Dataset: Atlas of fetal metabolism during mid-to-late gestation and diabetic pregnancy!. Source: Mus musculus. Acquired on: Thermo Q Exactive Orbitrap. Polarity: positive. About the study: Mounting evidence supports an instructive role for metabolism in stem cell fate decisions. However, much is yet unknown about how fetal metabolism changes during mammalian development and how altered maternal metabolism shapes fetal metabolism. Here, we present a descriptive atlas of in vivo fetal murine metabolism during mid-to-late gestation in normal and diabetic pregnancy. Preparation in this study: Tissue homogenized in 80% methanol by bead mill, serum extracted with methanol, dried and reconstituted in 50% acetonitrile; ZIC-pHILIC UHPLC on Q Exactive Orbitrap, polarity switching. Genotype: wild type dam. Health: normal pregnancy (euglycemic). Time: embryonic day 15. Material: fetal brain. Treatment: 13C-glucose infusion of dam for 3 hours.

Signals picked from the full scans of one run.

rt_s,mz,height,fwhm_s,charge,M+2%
1561,228.268,7.7e3,100,-,-
1561,243.195,4.2e3,140,-,-
1561,538.011,3.8e3,46,-,-
1564,490.978,6.0e3,29,-,-
1564,341.217,4.8e3,132,-,-
1564,492.975,4.5e3,14,-,-
1564,140.070,4.4e3,136,-,-
1564,385.145,4.0e3,61,-,-
1564,119.085,3.7e3,61,-,-
1564,297.241,3.7e3,14,-,-
1568,299.159,3.7e3,47,-,-
1572,187.224,4.9e3,96,-,-
1572,163.075,4.4e3,168,-,-
1572,116.107,4.2e3,86,-,-
1572,205.118,4.1e3,28,-,-
1572,333.188,3.8e3,43,-,-
1572,155.081,3.7e3,36,-,-
1572,421.199,3.6e3,29,-,-
1575,212.010,2.3e4,25,-,-
1575,134.081,4.3e3,118,-,-
1575,136.112,3.2e3,32,-,-
1575,267.171,3.2e3,25,-,-
1579,460.033,3.6e3,93,-,-
1586,213.195,4.7e3,57,-,-
1586,170.081,4.1e3,43,-,-
1590,324.143,4.4e3,75,-,-
1590,146.117,3.6e3,43,-,-
1590,241.179,3.4e3,57,-,-
1593,89.071,4.1e3,57,-,-
1597,200.237,7.0e3,132,-,-
1601,212.062,3.7e4,39,-,-
1601,268.190,3.7e3,32,-,-
1604,158.190,3.1e4,71,-,-
1604,214.216,5.8e3,60,-,-
1604,135.080,4.5e3,243,-,-
1607,205.118,3.9e3,29,-,-
1607,242.174,3.6e3,29,-,-
1611,212.059,3.5e4,29,-,-
1611,171.055,5.4e3,25,-,-
1611,174.185,4.3e3,39,-,-
1611,112.051,4.1e3,117,-,-
1611,192.138,3.5e3,54,-,-
1614,104.082,5.5e3,60,-,-
1614,141.065,4.8e3,64,-,-
1614,300.927,4.8e3,50,-,-
1614,421.198,3.9e3,35,-,-
1618,185.128,4.1e3,182,-,-
1618,294.132,3.8e3,35,-,-
1618,190.116,3.6e3,74,-,-
1622,186.221,3.5e4,197,-,-
1622,171.120,6.6e3,71,-,-
1622,201.148,3.5e3,42,-,-
1625,212.066,8.0e3,28,-,-
1625,239.236,4.9e3,46,-,-
1625,215.157,4.1e3,71,-,-
1625,460.033,3.7e3,39,-,-
1629,152.070,3.5e3,21,-,-
1632,212.059,3.7e4,28,-,-
1632,287.220,4.2e3,92,-,-
1636,240.122,3.6e3,35,-,-
1636,331.185,3.4e3,28,-,-
1639,212.131,2.7e4,71,-,-
1643,118.100,5.6e3,57,-,-
1643,234.171,4.0e3,42,-,-
1646,313.982,4.1e3,31,-,-
1646,268.103,3.7e3,32,-,-
1650,240.135,4.3e3,35,-,-
1653,212.062,4.0e4,60,-,-
1653,212.180,1.9e4,39,-,-
1653,194.154,7.3e3,60,-,-
1653,239.040,3.9e3,57,-,-
1653,268.190,3.7e3,28,-,-
1653,242.174,3.6e3,18,-,-
1657,295.972,3.9e3,38,-,-
